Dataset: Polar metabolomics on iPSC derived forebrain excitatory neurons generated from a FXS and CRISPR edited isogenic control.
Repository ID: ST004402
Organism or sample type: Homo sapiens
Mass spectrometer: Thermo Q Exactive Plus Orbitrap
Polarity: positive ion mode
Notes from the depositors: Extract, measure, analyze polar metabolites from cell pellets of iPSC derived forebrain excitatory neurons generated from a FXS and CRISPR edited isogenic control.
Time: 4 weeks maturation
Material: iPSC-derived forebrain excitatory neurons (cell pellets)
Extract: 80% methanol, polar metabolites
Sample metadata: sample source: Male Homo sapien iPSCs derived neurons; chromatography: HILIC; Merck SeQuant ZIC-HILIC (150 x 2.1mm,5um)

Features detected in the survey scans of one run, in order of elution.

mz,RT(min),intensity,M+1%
201.089,4.49,4.1e4,-
124.112,4.49,4.0e4,-
305.124,4.51,2.5e5,-
183.077,4.51,6.8e4,-
100.040,4.51,5.6e4,-
194.067,4.51,5.3e4,-
183.113,4.51,4.5e4,-
179.118,4.51,4.1e4,-
140.082,4.54,3.5e5,-
149.082,4.54,1.7e5,-
84.081,4.54,1.6e5,-
175.098,4.54,1.5e5,-
150.077,4.54,1.5e5,-
138.055,4.54,1.2e5,-
138.103,4.54,1.2e5,-
126.103,4.54,1.2e5,-
139.098,4.54,1.1e5,-
143.118,4.54,9.6e4,-
135.067,4.54,9.6e4,-
193.108,4.54,9.4e4,-
191.093,4.54,7.5e4,-
227.103,4.54,7.3e4,-
181.097,4.54,6.9e4,-
84.056,4.54,6.8e4,-
213.106,4.54,6.4e4,-
141.077,4.54,4.8e4,-
108.056,4.54,4.8e4,-
101.060,4.54,4.4e4,-
162.091,4.54,3.8e4,-
225.123,4.54,3.8e4,-
207.124,4.54,3.6e4,-
203.183,4.54,3.5e4,-
130.123,4.56,4.4e5,12
134.118,4.56,3.0e5,-
154.086,4.56,2.8e5,-
70.066,4.56,1.9e5,-
258.074,4.56,1.1e5,-
188.093,4.56,8.1e4,-
165.113,4.56,7.2e4,-
176.093,4.56,6.8e4,-
